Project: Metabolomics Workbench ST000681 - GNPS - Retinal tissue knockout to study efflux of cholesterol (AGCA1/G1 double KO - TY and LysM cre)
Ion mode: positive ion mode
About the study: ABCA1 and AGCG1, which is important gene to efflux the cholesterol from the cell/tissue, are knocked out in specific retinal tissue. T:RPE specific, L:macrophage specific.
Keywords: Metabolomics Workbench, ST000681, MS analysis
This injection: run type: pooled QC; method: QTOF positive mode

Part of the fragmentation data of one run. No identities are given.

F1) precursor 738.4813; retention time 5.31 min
184.0733 | 33
677.5637 | 7
689.5565 | 24
704.5259 | 100
738.4882 | 19

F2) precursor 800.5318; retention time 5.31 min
184.0728 | 11
617.4584 | 10
677.5629 | 7
689.5632 | 17
704.5259 | 83
721.5335 | 3
738.4861 | 24
741.4493 | 10
800.5263 | 100

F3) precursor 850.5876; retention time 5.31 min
184.0726 | 12
217.1577 | 9
219.1747 | 51
260.1659 | 4
346.1759 | 13
564.3423 | 56
617.4643 | 10
632.3362 | 24
688.4075 | 15
689.5533 | 5
689.5798 | 4
704.5226 | 38
738.4841 | 8
741.4432 | 13
782.5109 | 18
791.5126 | 7
800.5306 | 100
817.5507 | 80
832.5842 | 36
850.5929 | 93

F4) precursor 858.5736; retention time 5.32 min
59.0628 | 11
184.0724 | 15
219.1734 | 11
346.1755 | 5
564.3451 | 25
617.4581 | 5
632.3380 | 16
667.5277 | 8
688.3990 | 5
689.5575 | 3
704.5283 | 22
738.5044 | 5
741.4437 | 9
782.5117 | 9
791.4564 | 5
791.5246 | 12
800.5298 | 52
817.5509 | 44
832.5934 | 38
850.5322 | 12
850.5894 | 100
858.5789 | 96

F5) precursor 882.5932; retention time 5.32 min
184.0708 | 2
219.1725 | 2
564.3456 | 8
617.4509 | 3
632.3340 | 6
667.4828 | 3
704.5250 | 10
741.4414 | 3
782.5158 | 4
791.5028 | 3
791.5383 | 3
800.5276 | 27
817.5519 | 18
832.5881 | 16
850.5911 | 49
858.5722 | 71
882.5946 | 100

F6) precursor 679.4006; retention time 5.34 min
59.0625 | 8
184.0737 | 5
415.1802 | 5
621.3477 | 100
679.3914 | 98

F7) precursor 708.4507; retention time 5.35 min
184.0728 | 32
701.5620 | 100

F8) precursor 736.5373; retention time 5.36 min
184.0732 | 3
528.4762 | 35
652.4676 | 50
711.4685 | 4
711.5389 | 100
736.5434 | 22

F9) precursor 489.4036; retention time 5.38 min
59.0619 | 15
149.0236 | 15
151.0744 | 5
165.0899 | 7
166.0946 | 4
167.0704 | 16
413.3424 | 3
426.2999 | 5
431.2659 | 3
431.3562 | 100
489.4061 | 19

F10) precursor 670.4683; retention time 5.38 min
119.0854 | 54
385.2950 | 4
431.3617 | 35
489.4064 | 13
518.4692 | 3
653.4426 | 100
670.4615 | 62

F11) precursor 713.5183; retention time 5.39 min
184.0724 | 15
431.3565 | 11
431.3857 | 4
489.4013 | 4
516.4736 | 3
519.3701 | 4
528.4827 | 5
529.4644 | 4
530.4827 | 23
533.3818 | 4
640.4547 | 4
653.4473 | 100
654.4680 | 61
670.4731 | 40
675.4258 | 43
675.5430 | 28
699.5369 | 25

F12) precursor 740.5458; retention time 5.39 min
529.4797 | 5
530.4814 | 15
653.4499 | 23
654.4808 | 27
670.4691 | 7
675.4258 | 11
675.5356 | 3
699.5414 | 5
713.5482 | 100
740.5436 | 7

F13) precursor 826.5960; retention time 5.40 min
184.0732 | 30
643.4705 | 3
778.5369 | 4
780.5568 | 100
808.5852 | 12

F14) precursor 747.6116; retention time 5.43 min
184.0724 | 40
279.1582 | 4
301.1412 | 19
429.3700 | 4
469.3649 | 9
689.5588 | 49
730.5385 | 100
742.5402 | 45
747.6041 | 26

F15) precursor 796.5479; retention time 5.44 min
184.0736 | 22
754.5378 | 16
766.5411 | 6
774.5661 | 100
796.5465 | 27

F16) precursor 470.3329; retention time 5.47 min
149.0232 | 21
163.1107 | 3
165.0905 | 8
203.1263 | 12
289.1768 | 5
315.2535 | 4
427.3760 | 13
429.3726 | 100
447.2893 | 7
447.3464 | 28
447.3822 | 9
453.2975 | 5

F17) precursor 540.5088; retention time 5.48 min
59.0619 | 12
137.0955 | 6
165.0900 | 67
191.1055 | 9
193.0828 | 7
203.1223 | 7
211.0956 | 28
253.1217 | 7
327.2157 | 6
427.3805 | 15
429.3721 | 94
431.3906 | 5
447.3514 | 35
453.3150 | 9
463.3799 | 52
470.3244 | 16
470.3652 | 100
498.3423 | 25
498.3779 | 10
498.4083 | 15
523.4022 | 6
540.5132 | 13

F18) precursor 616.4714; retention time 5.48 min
184.0725 | 4
429.3725 | 12
447.3461 | 4
463.3832 | 5
470.3651 | 9
594.4832 | 100
616.4712 | 13

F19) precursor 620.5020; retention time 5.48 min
429.3762 | 7
447.3645 | 4
463.3842 | 4
470.3148 | 3
470.3717 | 7
540.5220 | 3
557.3887 | 5
594.4822 | 100
616.1777 | 6
616.4692 | 16
616.5151 | 3
620.5004 | 19

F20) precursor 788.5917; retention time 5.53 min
184.0734 | 15
730.5396 | 100
776.2358 | 4
776.5231 | 14
788.5940 | 26

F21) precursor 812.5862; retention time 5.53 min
184.0736 | 18
730.5402 | 100
754.5406 | 34
788.5823 | 29
794.5992 | 7
812.5916 | 33

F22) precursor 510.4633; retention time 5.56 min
59.0628 | 50
119.0256 | 2
135.0854 | 2
177.1048 | 2
182.1152 | 3
184.0787 | 4
283.1689 | 2
410.3039 | 2
452.4035 | 2
461.3895 | 3
469.3234 | 10
469.3507 | 3
469.3723 | 4
469.3922 | 2
475.4288 | 4
492.4610 | 1
493.3029 | 2
493.4047 | 4
493.4407 | 2
493.4638 | 4
510.4637 | 100

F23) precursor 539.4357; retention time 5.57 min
59.0628 | 28
88.1119 | 9
149.0954 | 9
191.1073 | 9
206.1206 | 4
208.1308 | 6
252.1205 | 7
261.1118 | 8
264.2684 | 8
265.2767 | 8
452.4141 | 7
469.3235 | 6
469.3426 | 4
475.4502 | 6
493.3941 | 5
493.4124 | 6
510.2921 | 10
510.3294 | 7
510.3620 | 19
510.4610 | 100
521.5175 | 9
522.4165 | 24

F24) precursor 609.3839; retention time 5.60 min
59.0625 | 33
149.0231 | 37
301.1414 | 100
609.3814 | 82

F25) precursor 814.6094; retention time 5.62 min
184.0732 | 16
756.5541 | 100
806.5151 | 76
814.6075 | 26

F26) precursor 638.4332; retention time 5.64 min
88.1123 | 3
133.1001 | 3
203.1426 | 24
219.1738 | 100
509.1868 | 8
565.2589 | 5
621.3051 | 52
638.4279 | 4

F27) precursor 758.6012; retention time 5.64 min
184.0728 | 100
185.0759 | 25
186.0772 | 8
704.5811 | 73
756.1382 | 4

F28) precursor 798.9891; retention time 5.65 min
184.0725 | 8
219.1736 | 51
573.4901 | 6
595.4701 | 15
719.4648 | 19
758.5627 | 4
778.5372 | 100
784.5621 | 46

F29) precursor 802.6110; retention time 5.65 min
203.1421 | 5
219.1738 | 100
220.1764 | 83
619.4692 | 8
729.4676 | 15
743.4630 | 8
778.5425 | 7
784.5587 | 5
785.5302 | 65
799.9974 | 5

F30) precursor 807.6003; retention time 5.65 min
184.0728 | 33
185.0763 | 5
203.1418 | 5
219.1739 | 100
220.1770 | 50
619.4694 | 12
743.4681 | 8
785.5299 | 6
802.5449 | 31

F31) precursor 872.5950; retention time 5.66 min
184.0725 | 5
782.5665 | 5
805.5612 | 10
830.5706 | 100
863.6281 | 3
869.5231 | 6
869.6037 | 3
872.5872 | 32

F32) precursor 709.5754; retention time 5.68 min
184.0728 | 49
413.2678 | 6
429.3726 | 41
489.3920 | 17
526.5211 | 4
650.5067 | 9
691.5720 | 100
709.5844 | 32

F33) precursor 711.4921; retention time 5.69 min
59.0616 | 3
184.0726 | 26
413.2640 | 5
429.3741 | 48
489.3951 | 15
496.5135 | 3
526.5114 | 9
526.5369 | 4
650.5113 | 22
691.5772 | 100
709.4207 | 3
709.5872 | 58

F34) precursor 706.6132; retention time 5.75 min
184.0731 | 100
185.0760 | 41
186.0774 | 34
187.0802 | 5
688.5707 | 5

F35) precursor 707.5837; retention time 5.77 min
184.0738 | 100
185.0769 | 31
186.0779 | 18
187.0810 | 3
705.5840 | 49

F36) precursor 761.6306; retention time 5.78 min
184.0734 | 34
703.5767 | 100
707.5526 | 33
761.6254 | 16

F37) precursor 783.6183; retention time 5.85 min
124.9997 | 4
184.0729 | 100
185.0753 | 29
756.5580 | 6
781.0801 | 12

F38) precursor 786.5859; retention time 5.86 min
184.0732 | 57
185.0761 | 15
186.0777 | 5
783.5776 | 100
786.5872 | 99

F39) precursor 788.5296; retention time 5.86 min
184.0735 | 17
185.0751 | 3
647.5037 | 33
730.5919 | 14
783.5753 | 30
786.5874 | 100

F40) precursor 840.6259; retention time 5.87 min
184.0727 | 12
782.5698 | 100
828.5551 | 10
840.6233 | 27

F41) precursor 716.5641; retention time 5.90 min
184.0735 | 31
264.2674 | 7
341.3066 | 6
445.3696 | 3
446.3727 | 4
502.4987 | 6
518.4966 | 6
520.5095 | 17
536.5032 | 8
575.4912 | 2
627.5359 | 57
643.5173 | 2
661.5294 | 17
698.5574 | 20
716.5623 | 100

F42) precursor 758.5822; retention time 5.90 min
184.0732 | 94
185.0767 | 19
186.0773 | 8
599.4991 | 13
627.5375 | 8
698.5554 | 6
716.5629 | 26
740.5608 | 100
751.5802 | 5
756.1461 | 3

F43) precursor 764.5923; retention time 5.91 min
184.0732 | 33
185.0768 | 4
337.2740 | 5
623.5032 | 60
706.5389 | 18
740.5561 | 9
758.5637 | 100

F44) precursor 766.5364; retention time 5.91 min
146.9818 | 1
184.0739 | 11
337.2747 | 3
561.4872 | 1
577.5178 | 2
583.4710 | 7
623.5070 | 31
625.5124 | 7
706.5364 | 9
707.4633 | 9
708.5474 | 1
751.5721 | 2
758.5665 | 17
764.5490 | 42
766.5430 | 100

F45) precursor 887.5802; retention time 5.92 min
603.5377 | 100
627.5372 | 22
776.5852 | 4
832.5914 | 36
863.5645 | 15
880.5834 | 23

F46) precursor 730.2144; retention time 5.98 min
184.0734 | 100
185.0764 | 12
717.5922 | 78

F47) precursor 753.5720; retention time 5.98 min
184.0728 | 34
185.0760 | 5
717.5907 | 13
730.5948 | 100
753.5678 | 29

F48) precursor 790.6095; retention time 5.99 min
184.0731 | 20
369.3515 | 7
404.3889 | 3
571.4689 | 8
695.4592 | 11
732.5554 | 100
754.5380 | 63
790.5994 | 34

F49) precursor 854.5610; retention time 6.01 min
184.0729 | 16
671.4953 | 3
732.5540 | 6
764.5604 | 25
794.5692 | 100
795.4918 | 3
822.5985 | 71
854.5713 | 39

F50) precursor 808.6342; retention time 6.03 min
124.9999 | 5
184.0729 | 100
185.0753 | 32
186.0770 | 18
806.0046 | 12
806.5731 | 6

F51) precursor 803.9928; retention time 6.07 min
146.9812 | 5
184.0725 | 20
599.5038 | 9
621.4858 | 99
745.4790 | 100
782.5662 | 19
783.5688 | 22
784.5779 | 10
801.9858 | 4

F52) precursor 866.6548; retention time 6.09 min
184.0729 | 13
185.0757 | 3
782.5703 | 7
783.5697 | 54
804.5528 | 10
808.5801 | 21
811.5902 | 100
866.6465 | 7

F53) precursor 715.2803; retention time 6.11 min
252.2706 | 5
264.2686 | 65
282.2794 | 7
502.4983 | 12
504.5128 | 4
520.5067 | 59
538.5200 | 6
681.4703 | 20
682.5617 | 100
698.4879 | 7
700.5734 | 34

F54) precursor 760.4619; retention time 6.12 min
124.9999 | 6
184.0732 | 100
185.0758 | 37
186.0775 | 22
758.1577 | 9
758.5746 | 8

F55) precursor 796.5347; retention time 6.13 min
124.9994 | 6
184.0732 | 100
496.3409 | 5
782.5707 | 80

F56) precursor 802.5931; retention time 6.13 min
184.0730 | 35
737.4558 | 6
782.5727 | 56
796.5804 | 100
802.5903 | 22

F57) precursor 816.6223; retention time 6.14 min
184.0730 | 24
758.5708 | 100
782.5685 | 12
796.5820 | 21
802.5936 | 10
816.6194 | 23

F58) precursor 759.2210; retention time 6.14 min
86.0969 | 6
124.9993 | 12
184.0724 | 100
184.8559 | 8
184.9625 | 5
185.0743 | 38
497.3429 | 5
757.1580 | 17

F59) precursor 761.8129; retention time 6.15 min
124.9989 | 3
184.0725 | 100
185.0753 | 36
186.0771 | 22
187.0799 | 3
759.1493 | 5
759.5755 | 27

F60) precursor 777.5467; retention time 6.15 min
184.0723 | 37
625.5100 | 24
758.5637 | 41
761.5797 | 88
766.5733 | 100
